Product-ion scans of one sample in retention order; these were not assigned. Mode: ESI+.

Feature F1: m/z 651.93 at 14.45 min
- 173.54 (73)
- 491.73 (161)
- 492.74 (62)
- 505.76 (56)
- 549.80 (43)
- 564.83 (1000)
- 565.84 (398)
- 577.82 (58)
- 591.85 (69)
- 592.85 (40)
- 651.93 (938)

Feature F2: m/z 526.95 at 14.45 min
- 89.15 (699)
- 133.22 (638)
- 134.22 (41)
- 173.54 (44)
- 177.29 (171)
- 283.46 (43)
- 327.53 (1000)
- 328.53 (212)
- 509.91 (74)
- 526.95 (172)

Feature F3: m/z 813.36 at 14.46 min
- 173.54 (52)
- 239.47 (72)
- 313.58 (1000)
- 314.59 (263)
- 539.82 (142)
- 540.83 (76)
- 552.05 (440)
- 553.05 (271)

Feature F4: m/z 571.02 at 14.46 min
- 89.15 (986)
- 130.22 (48)
- 133.22 (937)
- 134.22 (43)
- 173.54 (129)
- 177.29 (274)
- 221.36 (59)
- 239.39 (52)
- 327.52 (41)
- 371.60 (1000)
- 372.60 (238)
- 553.98 (42)
- 571.02 (263)

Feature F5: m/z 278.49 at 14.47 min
- 151.21 (150)
- 166.25 (403)
- 173.54 (139)
- 173.55 (61)
- 201.25 (314)
- 219.27 (1000)
- 278.49 (506)

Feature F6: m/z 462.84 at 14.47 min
- 125.22 (49)
- 229.37 (1000)
- 230.37 (83)
- 259.41 (243)
- 297.57 (107)

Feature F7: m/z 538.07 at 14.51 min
- 281.57 (341)
- 282.56 (1000)
- 283.56 (216)
- 299.60 (332)
- 300.61 (84)
- 538.07 (294)

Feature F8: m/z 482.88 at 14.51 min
- 89.15 (683)
- 133.22 (477)
- 177.29 (146)
- 239.39 (47)
- 283.46 (1000)
- 284.46 (140)
- 465.84 (62)
- 482.88 (62)

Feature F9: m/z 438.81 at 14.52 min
- 89.15 (436)
- 130.22 (46)
- 133.22 (415)
- 151.25 (48)
- 177.29 (67)
- 195.32 (41)
- 239.39 (1000)
- 240.39 (79)
- 249.40 (51)
- 421.77 (55)

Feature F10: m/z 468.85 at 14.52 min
- 89.15 (602)
- 133.22 (443)
- 173.54 (61)
- 177.29 (127)
- 239.39 (89)
- 283.46 (1000)
- 284.46 (134)
- 451.81 (82)
- 468.85 (65)

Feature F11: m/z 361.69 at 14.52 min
- 71.16 (1000)
- 72.16 (53)
- 85.19 (777)
- 86.19 (44)
- 99.22 (56)
- 117.21 (104)
- 173.54 (69)
- 173.55 (65)
- 285.56 (41)

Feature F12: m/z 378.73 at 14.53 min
- 69.14 (92)
- 71.16 (1000)
- 85.19 (603)
- 89.15 (391)
- 97.20 (69)
- 99.22 (93)
- 113.24 (75)
- 117.21 (200)
- 133.22 (112)
- 151.25 (287)
- 173.54 (139)
- 173.55 (170)
- 195.32 (176)
- 227.46 (152)
- 285.56 (186)
- 338.68 (173)
- 361.69 (157)
- 362.69 (119)

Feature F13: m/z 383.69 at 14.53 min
- 69.14 (25)
- 97.20 (33)
- 99.19 (82)
- 100.17 (69)
- 117.21 (32)
- 117.22 (25)
- 146.84 (23)
- 146.85 (31)
- 146.86 (26)
- 172.26 (29)
- 173.54 (36)
- 173.55 (32)
- 321.63 (39)
- 324.65 (32)
- 338.68 (149)
- 343.47 (39)
- 383.69 (1000)
- 383.74 (48)

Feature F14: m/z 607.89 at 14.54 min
- 173.54 (31)
- 283.51 (13)
- 325.56 (13)
- 460.68 (20)
- 461.69 (27)
- 473.70 (11)
- 547.81 (244)
- 548.82 (119)
- 575.84 (11)
- 607.89 (1000)
- 608.01 (15)

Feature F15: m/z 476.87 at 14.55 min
- 163.31 (43)
- 173.54 (199)
- 259.45 (59)
- 271.46 (158)
- 272.46 (66)
- 285.49 (1000)
- 286.49 (197)
- 315.53 (177)
- 316.53 (44)
- 341.61 (116)

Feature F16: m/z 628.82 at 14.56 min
- 91.15 (78)
- 114.19 (261)
- 190.26 (61)
- 223.28 (381)
- 224.29 (67)
- 225.27 (159)
- 285.29 (360)
- 297.38 (71)
- 299.36 (337)
- 300.36 (79)
- 355.42 (1000)
- 356.42 (281)
- 359.38 (241)
- 360.39 (64)
- 371.47 (594)
- 372.47 (172)
- 429.51 (119)
- 445.56 (116)

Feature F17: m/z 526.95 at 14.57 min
- 89.15 (785)
- 90.15 (42)
- 130.22 (43)
- 133.22 (723)
- 134.22 (67)
- 173.54 (58)
- 177.29 (167)
- 221.36 (54)
- 283.46 (54)
- 327.53 (1000)
- 328.53 (236)
- 509.91 (46)
- 526.95 (194)

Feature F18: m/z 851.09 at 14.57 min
- 114.19 (166)
- 173.54 (417)
- 173.55 (219)
- 223.28 (147)
- 225.27 (198)
- 285.29 (505)
- 299.36 (562)
- 300.36 (162)
- 355.42 (1000)
- 356.42 (355)
- 359.38 (550)
- 360.39 (236)
- 371.47 (383)
- 372.47 (222)
- 382.42 (108)
- 429.51 (314)
- 430.52 (131)
- 446.56 (136)

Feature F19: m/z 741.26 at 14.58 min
- 87.95 (24)
- 89.30 (22)
- 109.21 (27)
- 117.39 (22)
- 117.61 (26)
- 133.63 (26)
- 173.52 (30)
- 173.53 (44)
- 173.55 (146)
- 179.63 (22)
- 309.59 (28)
- 365.03 (24)
- 467.84 (68)
- 468.84 (38)
- 493.97 (27)
- 513.02 (24)
- 741.19 (43)
- 741.26 (1000)

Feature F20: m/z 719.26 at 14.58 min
- 173.54 (157)
- 244.47 (120)
- 266.55 (190)
- 267.55 (43)
- 284.58 (251)
- 285.58 (63)
- 492.97 (57)
- 510.99 (1000)
- 512.00 (439)
- 529.02 (713)
- 530.03 (327)

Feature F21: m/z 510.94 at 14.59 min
- 71.16 (255)
- 81.15 (80)
- 85.19 (109)
- 89.15 (1000)
- 97.20 (136)
- 109.21 (104)
- 130.22 (119)
- 133.22 (647)
- 173.54 (597)
- 177.29 (298)
- 254.50 (65)
- 282.56 (71)
- 283.46 (427)
- 283.56 (82)
- 493.90 (776)
- 494.90 (559)
- 510.94 (138)
- 511.01 (102)

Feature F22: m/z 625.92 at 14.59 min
- 77.74 (49)
- 78.58 (50)
- 79.39 (44)
- 159.28 (46)
- 173.54 (401)
- 173.55 (95)
- 191.59 (48)
- 224.79 (46)
- 335.32 (54)
- 491.69 (141)
- 492.70 (49)
- 494.71 (42)
- 593.86 (853)
- 594.87 (475)
- 625.92 (1000)

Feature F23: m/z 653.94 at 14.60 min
- 117.17 (49)
- 146.84 (58)
- 146.85 (58)
- 146.85 (58)
- 173.54 (95)
- 283.54 (128)
- 417.24 (54)
- 560.80 (83)
- 569.95 (53)
- 575.84 (138)
- 579.84 (74)
- 588.82 (101)
- 603.86 (97)
- 604.86 (50)
- 607.89 (47)
- 635.92 (392)
- 636.92 (229)
- 653.95 (1000)

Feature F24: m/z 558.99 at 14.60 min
- 89.15 (482)
- 93.16 (257)
- 95.18 (264)
- 109.21 (327)
- 123.24 (246)
- 151.26 (306)
- 173.54 (800)
- 173.55 (522)
- 187.32 (308)
- 201.35 (247)
- 203.33 (246)
- 277.49 (686)
- 291.52 (379)
- 309.55 (1000)
- 310.55 (313)
- 323.58 (298)
- 411.72 (252)
- 425.75 (241)

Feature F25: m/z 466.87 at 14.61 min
- 71.16 (182)
- 81.15 (52)
- 83.17 (67)
- 85.19 (126)
- 89.15 (1000)
- 121.22 (49)
- 123.24 (51)
- 133.22 (553)
- 151.25 (47)
- 173.54 (76)
- 173.55 (71)
- 177.29 (135)
- 195.32 (49)
- 239.39 (507)
- 299.59 (54)
- 385.56 (60)
- 449.83 (741)
- 450.83 (163)

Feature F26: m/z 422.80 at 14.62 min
- 71.16 (209)
- 85.19 (126)
- 89.15 (866)
- 95.18 (72)
- 97.20 (61)
- 130.22 (112)
- 133.22 (493)
- 151.25 (72)
- 173.54 (177)
- 177.29 (126)
- 195.32 (785)
- 211.42 (55)
- 376.67 (556)
- 377.68 (154)
- 404.70 (245)
- 405.76 (1000)
- 406.76 (264)
- 422.72 (234)

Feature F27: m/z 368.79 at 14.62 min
- 70.13 (234)
- 86.15 (27)
- 89.15 (32)
- 101.16 (49)
- 109.21 (22)
- 130.22 (428)
- 131.22 (23)
- 133.22 (25)
- 146.85 (34)
- 165.61 (22)
- 173.54 (50)
- 206.70 (25)
- 246.09 (22)
- 298.38 (21)
- 305.10 (26)
- 324.65 (37)
- 368.68 (63)
- 368.79 (1000)

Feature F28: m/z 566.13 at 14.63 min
- 109.21 (83)
- 173.54 (487)
- 281.57 (210)
- 282.56 (847)
- 282.58 (241)
- 283.56 (1000)
- 284.57 (96)
- 299.60 (294)
- 300.61 (251)
- 309.63 (204)
- 310.62 (701)
- 310.64 (230)
- 311.45 (71)
- 311.62 (843)
- 312.63 (177)
- 327.66 (227)
- 328.67 (271)
- 366.04 (72)

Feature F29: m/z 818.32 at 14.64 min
- 173.54 (219)
- 298.33 (40)
- 335.59 (43)
- 353.62 (193)
- 354.62 (61)
- 409.13 (41)
- 579.85 (82)
- 580.86 (52)
- 592.03 (63)
- 592.08 (1000)
- 593.09 (739)
- 818.32 (385)

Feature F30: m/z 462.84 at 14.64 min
- 83.17 (52)
- 173.54 (142)
- 189.30 (48)
- 215.34 (1000)
- 216.35 (113)
- 245.38 (230)

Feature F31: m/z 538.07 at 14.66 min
- 281.57 (340)
- 282.56 (1000)
- 283.56 (209)
- 299.60 (323)
- 300.61 (89)
- 538.07 (321)

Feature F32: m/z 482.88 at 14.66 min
- 89.15 (695)
- 133.22 (530)
- 173.54 (56)
- 177.29 (185)
- 239.39 (52)
- 283.46 (1000)
- 284.46 (111)
- 465.84 (72)
- 482.88 (52)

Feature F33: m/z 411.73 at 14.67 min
- 69.14 (186)
- 73.50 (56)
- 89.15 (112)
- 123.24 (89)
- 155.31 (61)
- 156.29 (150)
- 173.27 (539)
- 173.54 (282)
- 175.29 (140)
- 191.30 (986)
- 213.34 (61)
- 215.36 (86)
- 231.37 (56)
- 282.56 (100)
- 343.47 (110)
- 393.71 (414)
- 394.71 (83)
- 411.73 (1000)

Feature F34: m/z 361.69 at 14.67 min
- 71.16 (260)
- 85.19 (150)
- 89.15 (1000)
- 90.15 (48)
- 93.96 (44)
- 97.48 (41)
- 107.18 (96)
- 119.78 (46)
- 130.22 (57)
- 132.83 (41)
- 133.22 (237)
- 134.22 (60)
- 151.25 (536)
- 173.54 (92)
- 173.54 (379)
- 173.55 (63)
- 287.99 (43)
- 361.69 (46)

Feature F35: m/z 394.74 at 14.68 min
- 89.15 (462)
- 107.18 (41)
- 130.22 (48)
- 133.22 (260)
- 151.25 (53)
- 173.54 (75)
- 177.29 (49)
- 195.32 (1000)
- 196.32 (64)

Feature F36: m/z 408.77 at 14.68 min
- 89.15 (430)
- 107.18 (41)
- 133.22 (291)
- 151.25 (51)
- 173.55 (47)
- 177.29 (41)
- 195.32 (1000)
- 196.32 (66)

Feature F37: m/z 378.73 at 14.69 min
- 69.14 (43)
- 71.16 (294)
- 83.17 (48)
- 85.19 (104)
- 89.15 (1000)
- 95.92 (43)
- 130.21 (95)
- 133.22 (320)
- 151.25 (973)
- 152.25 (52)
- 154.51 (43)
- 173.54 (186)
- 173.55 (105)
- 195.32 (122)
- 210.39 (49)
- 361.69 (464)
- 362.69 (101)

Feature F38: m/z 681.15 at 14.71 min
- 173.54 (183)
- 383.52 (59)
- 439.64 (277)
- 440.64 (65)
- 495.76 (986)
- 496.76 (320)
- 551.88 (719)
- 552.88 (211)
- 607.99 (602)
- 609.00 (309)
- 664.11 (1000)
- 665.12 (580)

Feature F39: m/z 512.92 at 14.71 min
- 89.15 (717)
- 130.22 (85)
- 133.22 (727)
- 173.54 (191)
- 177.29 (189)
- 239.39 (43)
- 283.46 (128)
- 327.53 (1000)
- 328.53 (179)
- 495.88 (112)
- 512.92 (151)

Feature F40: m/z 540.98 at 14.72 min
- 89.15 (954)
- 133.22 (935)
- 134.22 (83)
- 173.54 (220)
- 177.29 (258)
- 197.39 (49)
- 239.39 (70)
- 327.53 (1000)
- 327.55 (45)
- 328.53 (300)
- 524.94 (59)
- 540.98 (135)

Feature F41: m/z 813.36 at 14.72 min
- 173.54 (59)
- 239.47 (92)
- 313.58 (1000)
- 314.59 (319)
- 465.71 (54)
- 539.82 (146)
- 540.83 (65)
- 552.05 (363)
- 553.06 (333)

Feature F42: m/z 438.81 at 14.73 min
- 89.15 (522)
- 133.22 (420)
- 177.29 (74)
- 239.39 (1000)
- 240.39 (66)
- 357.50 (54)
- 421.77 (49)

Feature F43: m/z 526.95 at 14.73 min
- 89.15 (891)
- 130.21 (67)
- 133.22 (881)
- 134.22 (60)
- 173.54 (42)
- 173.55 (107)
- 177.29 (195)
- 239.39 (64)
- 283.46 (49)
- 327.53 (1000)
- 328.53 (204)
- 509.91 (53)
- 526.95 (139)

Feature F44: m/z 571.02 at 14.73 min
- 87.13 (59)
- 89.15 (987)
- 133.22 (817)
- 134.22 (57)
- 173.54 (134)
- 177.29 (252)
- 283.46 (57)
- 327.53 (46)
- 371.60 (1000)
- 372.60 (241)
- 553.98 (55)
- 571.02 (296)

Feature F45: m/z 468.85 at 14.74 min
- 89.15 (752)
- 133.22 (524)
- 177.29 (161)
- 239.39 (108)
- 283.46 (1000)
- 284.46 (118)
- 343.47 (67)
- 451.81 (88)

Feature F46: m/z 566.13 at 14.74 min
- 173.55 (56)
- 281.57 (326)
- 282.56 (998)
- 283.56 (201)
- 299.60 (338)
- 300.61 (55)
- 309.63 (290)
- 310.62 (1000)
- 311.62 (248)
- 327.66 (346)
- 328.67 (66)
- 566.13 (655)

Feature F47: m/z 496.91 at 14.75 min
- 89.15 (684)
- 133.22 (580)
- 173.55 (62)
- 177.29 (196)
- 283.46 (1000)
- 284.46 (152)
- 479.87 (58)
- 496.91 (41)

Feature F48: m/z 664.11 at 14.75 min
- 173.54 (45)
- 173.55 (47)
- 227.43 (43)
- 383.52 (137)
- 439.64 (399)
- 440.64 (118)
- 495.76 (1000)
- 496.76 (355)
- 551.88 (547)
- 552.88 (224)
- 607.99 (460)
- 609.00 (244)
- 664.11 (375)

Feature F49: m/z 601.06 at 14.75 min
- 87.13 (82)
- 89.15 (1000)
- 95.18 (90)
- 133.22 (717)
- 173.54 (183)
- 173.55 (257)
- 177.29 (225)
- 221.36 (72)
- 227.43 (77)
- 309.58 (84)
- 327.53 (53)
- 355.56 (54)
- 371.59 (75)
- 415.67 (584)
- 416.67 (94)
- 425.75 (71)
- 560.07 (162)
- 601.06 (254)

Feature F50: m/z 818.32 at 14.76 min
- 122.08 (78)
- 146.84 (97)
- 146.84 (128)
- 146.85 (109)
- 161.45 (76)
- 173.54 (170)
- 174.34 (86)
- 181.26 (82)
- 197.10 (84)
- 210.05 (101)
- 211.64 (86)
- 331.34 (102)
- 336.46 (113)
- 592.08 (580)
- 593.09 (1000)
- 594.09 (329)
- 624.48 (112)
- 813.61 (108)

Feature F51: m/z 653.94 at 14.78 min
- 465.69 (93)
- 479.72 (25)
- 480.73 (75)
- 481.73 (26)
- 503.74 (120)
- 504.75 (44)
- 535.80 (191)
- 536.81 (77)
- 551.81 (27)
- 561.81 (33)
- 579.84 (603)
- 580.84 (243)
- 593.87 (29)
- 594.87 (177)
- 595.88 (57)
- 621.89 (124)
- 622.89 (57)
- 653.95 (1000)

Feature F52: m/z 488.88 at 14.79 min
- 97.20 (74)
- 107.19 (53)
- 121.22 (49)
- 125.22 (151)
- 135.25 (69)
- 153.24 (73)
- 153.28 (72)
- 173.55 (71)
- 185.30 (219)
- 203.33 (1000)
- 204.33 (110)
- 231.39 (182)
- 245.42 (115)
- 259.45 (86)
- 273.48 (59)
- 287.51 (64)
- 457.81 (69)

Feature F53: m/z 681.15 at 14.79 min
- 383.52 (75)
- 439.64 (346)
- 440.64 (96)
- 495.76 (1000)
- 496.76 (352)
- 551.88 (642)
- 552.88 (241)
- 607.99 (572)
- 609.00 (295)
- 664.11 (866)
- 665.12 (521)

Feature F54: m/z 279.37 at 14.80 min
- 173.54 (25)
- 173.55 (48)
- 201.25 (100)
- 219.27 (315)
- 279.37 (1000)
- 279.49 (16)

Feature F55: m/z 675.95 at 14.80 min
- 89.15 (54)
- 144.84 (49)
- 146.85 (68)
- 146.85 (50)
- 173.54 (107)
- 179.60 (45)
- 584.82 (101)
- 585.83 (68)
- 587.85 (145)
- 588.85 (177)
- 589.86 (66)
- 601.84 (131)
- 643.89 (179)
- 644.90 (74)
- 647.92 (79)
- 675.95 (1000)
- 676.14 (64)
- 676.20 (97)

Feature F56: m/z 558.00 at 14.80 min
- 87.13 (94)
- 89.15 (1000)
- 90.15 (88)
- 97.20 (120)
- 130.21 (136)
- 133.22 (788)
- 134.22 (115)
- 173.54 (452)
- 177.29 (234)
- 199.32 (86)
- 221.36 (148)
- 277.49 (102)
- 309.55 (198)
- 371.59 (208)
- 372.60 (335)
- 373.60 (91)
- 541.93 (95)
- 558.00 (133)

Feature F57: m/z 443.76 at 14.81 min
- 69.14 (62)
- 81.15 (56)
- 83.17 (78)
- 95.18 (107)
- 115.19 (461)
- 117.15 (120)
- 140.23 (53)
- 147.26 (52)
- 173.54 (161)
- 173.55 (72)
- 241.40 (49)
- 245.47 (139)
- 245.51 (51)
- 263.50 (98)
- 269.94 (50)
- 318.46 (49)
- 411.70 (105)
- 443.77 (1000)

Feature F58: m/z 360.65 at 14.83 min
- 68.17 (19)
- 68.28 (23)
- 69.36 (19)
- 69.71 (24)
- 71.77 (22)
- 80.74 (21)
- 104.43 (23)
- 118.48 (21)
- 130.89 (27)
- 173.54 (139)
- 250.51 (24)
- 300.57 (360)
- 301.57 (42)
- 310.56 (61)
- 328.59 (334)
- 329.59 (95)
- 360.65 (1000)
- 360.72 (39)

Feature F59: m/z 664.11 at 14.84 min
- 383.52 (159)
- 439.64 (488)
- 440.64 (128)
- 495.76 (1000)
- 496.76 (325)
- 551.88 (562)
- 552.88 (212)
- 607.99 (560)
- 609.00 (249)
- 664.11 (427)

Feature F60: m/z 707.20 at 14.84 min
- 173.54 (170)
- 173.55 (214)
- 383.52 (109)
- 439.64 (369)
- 439.67 (51)
- 440.65 (153)
- 495.76 (1000)
- 496.76 (508)
- 497.77 (143)
- 551.88 (620)
- 552.88 (325)
- 553.89 (84)
- 608.00 (545)
- 609.00 (338)
- 610.01 (166)
- 664.12 (827)
- 665.12 (611)
- 666.12 (180)

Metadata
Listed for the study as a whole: Synechococcus, environmental samples
Mass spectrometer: Orbitrap ID-X
Method: Orbitrap ID-X, positive mode, MS2
Extract: PPL solid-phase extraction
Dataset: DOM Interlab-LCMS 2021 - lab13
MassIVE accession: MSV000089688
